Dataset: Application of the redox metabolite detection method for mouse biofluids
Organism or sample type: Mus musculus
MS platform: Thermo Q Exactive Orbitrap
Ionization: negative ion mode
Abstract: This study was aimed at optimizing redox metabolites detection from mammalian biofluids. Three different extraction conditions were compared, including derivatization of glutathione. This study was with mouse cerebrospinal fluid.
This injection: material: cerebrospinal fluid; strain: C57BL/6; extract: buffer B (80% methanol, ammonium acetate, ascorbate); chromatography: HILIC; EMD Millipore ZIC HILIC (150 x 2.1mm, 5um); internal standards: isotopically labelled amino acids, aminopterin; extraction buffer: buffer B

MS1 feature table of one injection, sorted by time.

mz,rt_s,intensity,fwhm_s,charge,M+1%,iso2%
908.715,1182,1.5e5,36,-,-,-
80.013,1182,1.4e5,39,-,-,-
895.381,1182,1.2e5,35,-,-,-
171.962,1182,7.9e4,30,-,-,-
758.766,1182,7.9e4,45,-,-,-
633.303,1182,5.4e4,36,-,-,-
232.927,1182,5.2e4,13,-,-,-
484.855,1182,5.0e4,34,-,-,-
164.966,1182,4.5e4,33,-,-,-
696.780,1182,4.2e4,12,-,-,-
296.911,1182,3.9e4,24,-,-,-
507.840,1182,3.8e4,41,-,-,-
442.869,1182,3.3e4,15,-,-,-
480.858,1182,3.3e4,40,-,-,-
944.370,1182,3.2e4,18,-,-,-
190.957,1182,3.1e4,36,-,-,-
256.929,1182,2.4e4,26,-,-,-
111.046,1182,2.2e4,6,-,-,-
359.895,1183,3.0e4,30,-,-,-
614.809,1183,2.6e4,24,-,-,-
277.927,1183,5.9e4,31,-,-,-
253.929,1183,4.8e4,26,-,-,-
293.922,1183,4.6e4,23,-,-,-
979.355,1183,4.6e4,21,-,-,-
124.973,1183,4.4e4,33,-,-,-
194.084,1183,2.2e4,17,-,-,-
651.800,1183,2.2e4,6,-,-,-
453.855,1185,8.8e4,43,-,-,-
838.070,1185,1.7e5,29,-,-,-
802.747,1185,1.6e5,35,-,-,-
272.924,1185,1.1e5,32,-,-,-
93.035,1185,1.0e5,75,-,-,-
200.959,1185,9.2e4,56,-,-,-
864.731,1185,7.6e4,41,-,-,-
306.925,1185,6.5e4,45,-,-,-
187.957,1185,4.8e4,33,-,-,-
792.253,1185,4.7e4,36,-,-,-
100.983,1185,3.8e4,8,-,-,-
112.986,1185,3.7e4,145,-,-,-
951.202,1185,2.8e4,15,-,-,-
270.945,1185,2.3e4,15,-,-,-
86.025,1185,2.3e4,18,-,-,-
107.051,1185,2.1e4,11,-,-,-
897.717,1186,1.9e5,41,-,-,-
873.390,1186,1.3e5,35,-,-,-
754.094,1186,9.2e4,38,-,-,-
739.269,1186,6.9e4,32,-,-,-
441.868,1186,6.0e4,30,-,-,-
719.273,1186,5.9e4,42,2,114,-
772.257,1186,5.7e4,32,-,-,-
101.990,1186,5.2e4,39,-,-,-
803.081,1186,5.0e4,29,-,-,-
102.991,1186,4.7e4,33,-,-,-
860.727,1186,4.3e4,11,-,-,-
348.891,1186,4.2e4,36,-,-,-
228.922,1186,3.1e4,11,-,-,-
224.085,1186,2.1e4,5,-,-,-
465.860,1186,2.1e4,20,-,-,-
666.288,1188,5.8e4,31,2,68,-
789.415,1188,1.2e5,36,-,-,-
230.938,1188,9.7e4,21,-,-,-
335.903,1188,8.6e4,33,-,-,-
266.932,1188,7.9e4,60,-,-,-
613.808,1188,6.7e4,36,-,-,-
970.697,1188,6.3e4,41,-,-,-
878.721,1188,3.6e4,45,-,-,-
134.974,1188,3.4e4,42,-,-,-
984.187,1188,3.1e4,6,-,-,-
140.974,1188,3.1e4,11,-,-,-
508.842,1188,3.0e4,5,-,-,-
145.985,1188,2.9e4,32,-,-,-
352.898,1188,2.6e4,5,-,-,-
169.125,1188,2.5e4,9,-,-,-
389.881,1188,2.2e4,5,-,-,-
91.640,1188,2.1e4,39,-,-,-
931.369,1189,3.7e4,18,-,-,-
237.934,1189,3.2e4,15,-,-,-
343.900,1189,2.7e4,26,-,-,-
173.084,1189,1.9e4,20,-,-,-
838.403,1191,4.6e4,5,-,-,-
878.222,1191,4.5e4,35,-,-,-
185.973,1191,3.1e4,33,-,-,-
629.792,1191,2.7e4,12,-,-,-
686.287,1193,6.0e4,11,2,72,-
894.712,1193,3.3e4,11,-,-,-
161.047,1193,2.4e4,35,-,-,-
598.815,1193,2.2e4,11,-,-,-
199.002,1194,2.7e4,39,-,-,-
503.828,1194,2.2e4,21,-,-,-
169.089,1196,3.1e4,39,-,-,-
674.786,1196,2.4e4,11,-,-,-
859.395,1196,2.3e4,6,-,-,-
107.051,1196,2.1e4,12,-,-,-
548.822,1196,2.1e4,11,-,-,-
580.318,1196,1.9e4,6,-,-,-
394.970,1197,5.3e4,5,-,-,-
419.871,1197,2.2e4,9,-,-,-
409.872,1197,3.0e4,11,-,-,-
800.741,1197,2.5e4,15,-,-,-
841.726,1197,2.2e4,11,-,-,-
159.068,1197,1.9e4,14,-,-,-
852.724,1199,3.9e4,17,-,-,-
165.999,1199,2.6e4,12,-,-,-
333.903,1199,2.3e4,9,-,-,-
122.034,1199,2.3e4,23,-,-,-
155.073,1199,2.2e4,23,-,-,-
145.125,1199,2.1e4,20,-,-,-
169.125,1199,2.0e4,6,-,-,-
779.744,1200,4.5e4,11,-,-,-
799.740,1200,4.1e4,15,-,-,-
523.826,1200,3.4e4,12,-,-,-
556.813,1200,3.3e4,12,-,-,-
735.758,1200,3.0e4,12,-,-,-
83.015,1200,2.0e4,41,-,-,-
651.801,1200,1.9e4,6,-,-,-
693.773,1201,6.5e4,9,-,-,-
640.789,1202,7.2e4,8,1,15,-
832.726,1202,5.3e4,9,-,-,-
386.885,1202,5.1e4,12,-,-,-
673.777,1202,5.0e4,12,-,-,-
726.759,1202,4.8e4,14,-,-,-
439.867,1202,4.7e4,28,-,-,-
905.704,1202,4.1e4,14,-,-,-
885.710,1202,3.3e4,11,-,-,-
662.779,1202,3.1e4,15,-,-,-
938.690,1202,3.0e4,12,-,-,-
515.837,1202,2.7e4,5,-,-,-
113.000,1202,2.5e4,21,-,-,-
470.843,1202,2.4e4,8,-,-,-
166.042,1202,2.4e4,24,-,-,-
303.906,1202,2.3e4,8,-,-,-
111.046,1202,2.2e4,21,-,-,-
418.871,1202,1.9e4,15,-,-,-
768.750,1202,1.9e4,6,-,-,-
900.711,1202,1.8e4,8,-,-,-
344.881,1203,5.6e4,20,-,-,-
417.860,1203,3.7e4,12,-,-,-
434.848,1203,3.6e4,12,-,-,-
311.895,1203,3.6e4,15,-,-,-
495.840,1203,2.9e4,5,-,-,-
384.880,1203,2.6e4,4,-,-,-
389.875,1203,2.5e4,11,-,-,-
694.774,1203,2.2e4,9,-,-,-
807.726,1203,2.2e4,9,-,-,-
628.780,1205,1.2e5,11,-,-,-
840.715,1205,9.7e4,11,-,-,-
375.873,1205,6.6e4,12,-,-,-
746.756,1205,6.1e4,11,-,-,-
620.793,1205,5.0e4,10,-,-,-
946.681,1205,4.5e4,14,-,-,-
291.898,1205,4.5e4,12,-,-,-
576.810,1205,4.1e4,9,-,-,-
567.809,1205,3.8e4,7,-,-,-
860.711,1205,2.6e4,6,-,-,-
587.806,1205,2.6e4,8,-,-,-
584.798,1205,2.4e4,3,-,-,-
409.362,1205,2.3e4,6,2,64,-
336.893,1205,2.3e4,12,-,-,-
621.805,1205,2.2e4,5,-,-,-
149.011,1205,2.0e4,9,-,-,-
564.801,1205,2.0e4,8,-,-,-
355.877,1206,8.9e4,12,-,-,-
397.864,1206,4.1e4,12,-,-,-
648.777,1206,4.0e4,6,-,-,-
408.860,1206,1.4e5,11,1,11,-
120.973,1206,1.2e5,204,-,-,-
522.812,1206,9.4e4,12,-,-,-
138.943,1206,8.0e4,9,-,-,-
734.745,1206,4.7e4,11,-,-,-
228.930,1206,4.4e4,3,-,-,-
400.861,1206,2.5e4,3,-,-,-
690.766,1206,2.4e4,8,-,-,-
461.842,1206,2.4e4,10,-,-,-
681.764,1206,2.3e4,9,-,-,-
511.815,1207,2.0e4,8,-,-,-
156.945,1208,9.3e4,23,-,-,-
364.877,1208,5.2e4,20,-,-,-
701.759,1208,2.8e4,9,-,-,-
787.730,1208,2.3e4,6,-,-,-
123.903,1208,2.3e4,29,-,-,-
617.784,1208,2.2e4,8,-,-,-
595.792,1208,2.2e4,7,-,-,-
562.806,1209,6.7e4,14,-,-,-
668.773,1209,3.4e4,10,-,-,-
456.840,1209,1.4e5,12,-,-,-
372.864,1209,3.2e4,11,-,-,-
114.021,1209,2.7e4,9,-,-,-
94.978,1209,2.6e4,8,-,-,-
433.834,1209,2.6e4,6,-,-,-
100.983,1209,2.2e4,8,-,-,-
622.761,1209,2.1e4,7,-,-,-
458.834,1210,2.1e4,6,-,-,-
72.970,1211,1.2e5,9,-,-,-
90.972,1211,9.7e4,5,-,-,-
99.010,1211,7.1e4,47,-,-,-
166.056,1211,4.5e4,18,-,-,-
578.780,1211,4.4e4,10,-,-,-
644.753,1211,4.3e4,9,-,-,-
856.687,1211,3.9e4,8,-,-,-
750.721,1211,3.9e4,8,-,-,-
